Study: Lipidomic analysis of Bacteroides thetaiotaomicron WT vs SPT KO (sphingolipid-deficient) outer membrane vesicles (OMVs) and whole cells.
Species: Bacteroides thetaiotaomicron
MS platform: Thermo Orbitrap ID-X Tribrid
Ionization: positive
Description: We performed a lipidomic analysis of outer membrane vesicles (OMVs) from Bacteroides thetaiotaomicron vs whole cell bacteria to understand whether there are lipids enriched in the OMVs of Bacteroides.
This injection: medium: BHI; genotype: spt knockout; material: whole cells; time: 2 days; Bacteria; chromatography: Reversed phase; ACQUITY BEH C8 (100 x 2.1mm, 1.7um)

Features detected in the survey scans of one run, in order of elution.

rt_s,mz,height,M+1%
480,549.488,8.6e4,-
480,1022.674,7.8e4,118
480,633.482,2.6e5,47
480,782.938,2.2e5,-
480,1170.886,1.5e5,65
480,1414.924,1.4e5,119
480,1078.696,1.3e5,160
480,1422.907,1.2e5,-
480,1011.682,1.2e5,104
480,1336.417,1.1e5,171
480,732.935,1.1e5,-
480,1403.931,1.0e5,160
480,1101.179,1.0e5,-
480,1358.397,8.9e4,-
480,1098.171,8.9e4,-
480,826.544,8.7e4,-
480,1089.686,7.9e4,190
480,1314.434,7.6e4,122
480,1329.433,6.3e4,-
480,636.593,6.2e4,-
481,683.940,2.5e5,84
481,1468.968,2.2e5,83
481,989.701,1.6e5,147
481,579.460,1.6e5,-
481,1000.691,1.5e5,122
481,753.961,1.4e5,115
481,1484.933,1.2e5,82
481,705.436,1.1e5,-
481,574.505,1.1e5,-
481,764.953,1.0e5,-
481,750.451,8.0e4,-
481,1148.905,6.8e4,-
481,1064.225,6.8e4,-
481,1340.420,5.7e4,-
481,1328.926,2.1e5,-
481,675.957,2.0e5,109
481,522.597,1.3e5,-
481,771.947,1.2e5,76
481,917.468,1.2e5,-
481,1334.942,9.7e4,98
481,1418.423,8.8e4,-
481,1429.416,8.3e4,-
481,1490.952,8.1e4,116
481,778.455,6.5e4,-
481,1060.873,5.8e4,-
481,1421.430,5.5e4,-
481,1074.213,1.5e5,73
481,827.482,1.0e5,83
481,1141.728,9.7e4,-
481,842.485,9.5e4,-
481,1085.204,8.4e4,122
481,1351.408,8.2e4,164
481,1082.197,7.9e4,136
481,399.286,7.5e4,-
481,761.944,7.0e4,-
481,971.440,6.9e4,-
481,835.967,6.2e4,-
481,856.459,6.0e4,-
481,1410.941,5.0e4,-
482,699.564,3.3e5,36
482,903.452,3.2e5,47
482,1319.960,3.0e5,73
482,1161.921,3.0e5,75
482,536.468,2.8e5,-
482,1475.968,2.7e5,81
482,1438.021,2.5e5,66
482,1460.001,1.8e5,83
482,660.484,1.7e5,73
482,1093.688,1.4e5,-
482,816.492,1.3e5,77
482,557.489,1.3e5,-
482,965.423,1.3e5,76
482,706.502,1.2e5,38
482,1455.047,1.2e5,114
482,1063.724,1.1e5,-
482,1350.908,1.0e5,128
482,1094.190,7.8e4,-
482,765.454,7.8e4,-
482,294.243,7.6e4,-
482,1088.704,7.1e4,-
482,1354.417,6.8e4,-
482,1007.701,6.6e4,-
482,1014.891,6.2e4,-
482,837.445,5.7e4,-
482,1063.222,5.2e4,-
482,1325.976,4.9e4,-
482,685.474,3.4e5,-
482,257.211,2.4e5,-
482,738.488,1.8e5,79
482,704.934,1.5e5,34
482,783.440,1.2e5,-
482,679.959,1.1e5,-
482,1497.950,1.0e5,91
482,1015.183,8.4e4,131
482,824.435,6.6e4,-
482,1137.245,6.3e4,-
482,751.928,5.5e4,107
482,918.472,5.0e4,-
482,1004.191,4.8e4,162
483,757.461,2.1e5,93
483,761.460,1.5e5,48
483,979.438,9.3e4,47
483,1078.215,6.8e4,-
483,720.518,6.3e4,-
483,687.481,6.1e4,-
483,687.450,5.6e4,-
483,748.549,5.4e4,-
483,1167.211,5.4e4,-
483,700.954,5.3e4,-
483,817.436,4.9e4,-
483,809.415,2.3e5,48
483,841.482,2.3e5,-
483,891.418,6.8e4,-
483,764.435,6.4e4,-
483,313.274,2.4e5,29
483,815.432,1.3e5,-
483,823.431,1.3e5,-
483,851.404,7.9e4,-
483,877.403,7.1e4,-
483,493.426,7.0e4,-
483,825.401,5.2e4,-
484,533.418,2.1e5,32
484,243.196,1.5e5,-
484,538.395,1.3e5,-
484,829.448,7.9e4,-
484,985.455,4.9e4,-
484,552.463,7.5e4,-
484,708.518,6.2e4,-
484,654.603,5.9e4,-
484,1031.847,5.5e4,-
485,939.726,2.8e5,71
485,620.465,6.4e4,-
485,865.419,6.1e4,-
485,816.436,5.6e4,-
485,893.390,5.3e4,-
485,744.479,1.1e5,49
485,578.479,7.2e4,56
486,583.434,1.8e5,46
486,584.489,1.7e5,35
486,760.444,1.2e5,-
486,246.944,6.4e4,-
486,688.491,1.1e5,40
487,386.864,9.5e4,-
487,318.876,7.6e4,-
487,474.884,5.9e4,-
487,782.426,5.9e4,-
487,428.852,5.3e4,-
487,533.294,5.0e4,-
487,440.894,4.8e4,-
487,296.921,1.7e5,-
487,324.893,1.3e5,-
487,457.272,1.2e5,38
487,310.936,1.2e5,-
487,270.921,1.1e5,-
487,282.905,1.0e5,-
487,443.281,9.0e4,-
487,288.922,8.3e4,-
487,234.950,5.8e4,-
488,400.879,1.5e5,-
488,282.204,1.4e5,-
488,468.867,1.2e5,-
488,414.895,1.0e5,-
488,859.606,9.1e4,62
488,406.896,8.8e4,-
488,302.938,8.7e4,-
488,619.491,7.7e4,35
488,358.891,6.5e4,-
488,678.498,5.5e4,-
488,452.870,1.5e5,-
488,338.909,1.5e5,-
488,454.867,1.4e5,-
488,256.906,1.0e5,-
488,482.883,8.0e4,-
488,450.873,8.0e4,-
488,469.329,6.3e4,-
488,392.881,6.0e4,-
488,455.313,2.5e5,29
488,332.892,1.1e5,-
488,454.851,8.3e4,-
488,442.868,7.7e4,-
488,346.908,7.5e4,-
488,364.908,7.5e4,-
488,352.925,6.6e4,-
488,260.960,5.9e4,-
488,378.924,5.8e4,-
488,456.864,5.5e4,-
488,426.879,5.0e4,-
489,593.475,8.9e4,48
489,776.233,1.9e5,58
490,875.388,6.0e4,-
490,852.560,5.6e4,-
490,676.457,5.4e4,-
490,730.547,4.9e4,-
491,681.578,1.2e5,34
491,776.443,1.2e5,-
491,906.401,1.0e5,37
491,942.372,5.9e4,-
491,677.495,2.1e5,-
491,839.417,1.0e5,31
491,917.374,4.9e4,-
492,936.355,7.5e4,-
492,874.385,1.6e5,-
492,592.425,1.5e5,-
492,900.384,1.2e5,50
492,370.696,1.1e5,-
492,698.474,9.3e4,-
492,1082.174,9.0e4,86
492,628.459,6.6e4,120
492,956.387,6.0e4,-
492,660.413,5.5e4,-
492,1116.167,5.4e4,-
492,838.413,2.6e5,-
492,852.429,1.3e5,-
492,914.399,8.9e4,-
492,888.400,7.4e4,-
492,950.370,7.3e4,-
492,775.412,6.1e4,81
492,876.560,6.0e4,-
493,784.442,3.5e5,-
493,832.396,3.4e5,48
493,1393.922,2.7e5,88
493,846.412,2.1e5,51
493,1380.425,1.5e5,107
493,806.397,1.5e5,49
493,702.940,1.4e5,-
493,754.418,1.2e5,-
493,787.416,1.2e5,53
493,736.433,1.1e5,122
493,1079.667,9.0e4,95
493,1040.196,8.6e4,-
493,1377.918,8.6e4,156
493,1456.898,7.7e4,-
493,777.434,7.3e4,139
493,312.253,7.1e4,-
493,1100.158,6.5e4,165
493,642.541,6.2e4,-
493,1255.908,6.1e4,-
493,1051.689,6.0e4,-
493,275.164,5.3e4,-
493,1217.962,3.5e5,76
493,712.442,3.2e5,109
493,1037.189,2.0e5,170
493,1048.180,1.8e5,125
493,739.440,1.7e5,76
493,770.928,1.5e5,-
493,1360.949,1.5e5,198
493,1366.424,1.4e5,196
493,1034.181,1.3e5,169
493,1288.999,1.1e5,99
493,542.478,1.1e5,-
493,1377.415,1.1e5,125
493,1390.915,1.1e5,121
493,1239.944,9.4e4,88
493,1111.211,8.5e4,-
493,371.198,8.0e4,-
493,1029.205,7.8e4,189
493,393.699,7.8e4,-
493,1425.909,7.5e4,-
493,1422.906,6.4e4,-
493,1350.458,3.1e5,35
493,1365.922,3.0e5,95
493,1346.949,2.2e5,135
493,1368.932,2.1e5,113
493,834.519,1.8e5,38
493,1230.978,1.8e5,79
493,1342.466,1.8e5,95
493,1045.171,1.7e5,103
493,719.452,1.6e5,44
493,765.434,1.5e5,62
493,1313.960,1.5e5,80
493,1364.448,1.4e5,166
493,1198.918,1.4e5,-
493,1036.708,1.2e5,-
493,1386.931,1.2e5,125
493,731.950,1.1e5,-
493,1387.903,1.0e5,112
493,1018.214,9.1e4,76
493,752.543,8.9e4,-
493,612.531,8.2e4,-
493,1088.904,7.9e4,149
493,1089.731,6.6e4,-
493,773.936,5.8e4,-
493,849.387,5.6e4,-
493,746.449,5.5e4,-
493,1061.683,5.1e4,202
494,1356.958,3.5e5,85
494,849.480,3.0e5,44
494,1378.939,2.6e5,65
494,722.545,2.3e5,50
494,1040.692,2.1e5,105
494,756.986,2.1e5,83
494,1032.706,1.9e5,124
494,1372.435,1.9e5,241
494,1353.457,1.8e5,172
494,1339.468,1.5e5,112
494,1496.998,1.5e5,80
494,785.445,1.4e5,-
494,1088.728,1.1e5,107
494,1100.220,1.0e5,-
494,1391.917,8.9e4,-
494,710.462,8.8e4,-
494,754.920,8.7e4,-
494,308.258,7.4e4,-
494,740.444,7.4e4,-
494,1074.683,6.9e4,153
494,785.963,6.8e4,-
494,1059.177,6.6e4,-
494,507.441,6.1e4,-
494,452.686,4.8e4,-
494,1010.724,3.4e5,144
494,1310.045,2.4e5,82
494,1368.451,2.3e5,-
494,1347.992,2.1e5,63
494,550.483,1.7e5,-
494,1189.951,1.5e5,72
494,1043.696,1.5e5,110
494,1383.424,1.4e5,135
494,1362.973,1.4e5,122
494,1357.466,1.3e5,223
494,775.476,1.2e5,-
494,674.499,1.1e5,-
494,1376.442,1.1e5,-
494,713.579,1.1e5,-
494,1304.994,9.6e4,105
494,797.456,8.8e4,-
494,1359.961,8.5e4,-
494,1385.956,8.4e4,-
494,1356.466,7.4e4,-
494,1095.737,6.5e4,-
494,853.433,6.5e4,-
494,749.935,5.6e4,-
495,718.950,2.3e5,31
495,823.431,1.9e5,44
495,1375.940,1.6e5,-
495,855.498,7.6e4,-
495,1039.716,7.4e4,-
495,1379.443,7.4e4,230
495,1025.215,7.0e4,171
495,772.952,6.2e4,-
495,734.958,5.9e4,126
495,496.421,4.8e4,-
495,837.446,1.2e5,-
495,555.444,9.0e4,-
495,765.943,8.9e4,-
495,1036.207,8.2e4,-
495,590.481,5.3e4,-
495,753.495,4.8e4,-
495,699.490,2.8e5,51
496,595.437,1.8e5,29
496,767.478,6.4e4,81
496,796.953,6.4e4,-
496,593.475,2.0e5,35
496,576.499,1.8e5,58
496,829.448,1.1e5,-
496,936.355,5.4e4,-
496,838.449,4.9e4,-
497,626.216,7.1e4,-
497,720.518,6.6e4,-
497,588.520,6.5e4,-
497,1093.898,2.8e5,55
497,1105.919,8.8e4,61
497,917.468,7.6e4,-
497,778.451,7.4e4,41
497,865.419,6.3e4,-
497,679.407,5.8e4,-
497,891.418,5.8e4,-
497,843.463,5.2e4,-
497,1176.936,5.0e4,-
498,1042.923,2.6e5,75
498,592.494,1.7e5,40
498,597.404,1.5e5,26
498,611.420,1.1e5,-
498,544.494,7.8e4,-
498,948.786,7.4e4,83
498,665.392,6.1e4,-
498,907.406,5.8e4,-
498,906.401,5.6e4,-
498,905.434,5.1e4,-
498,840.420,5.0e4,-
498,598.504,1.6e5,39
498,571.505,1.5e5,45
498,520.436,1.2e5,45
498,1063.852,9.4e4,72
498,1109.893,6.7e4,-
498,327.289,5.6e4,-
498,627.522,5.6e4,-
499,736.513,2.1e5,47
499,568.494,1.1e5,-
499,313.274,3.1e5,20
499,714.507,7.8e4,45
499,536.165,2.9e5,42
499,257.211,1.8e5,-
499,1059.878,1.7e5,79
500,507.441,1.1e5,-
500,580.494,6.5e4,-
500,651.567,5.8e4,48
500,440.894,5.2e4,-
500,547.434,2.6e5,45
500,492.441,1.9e5,36
500,1009.841,1.2e5,62
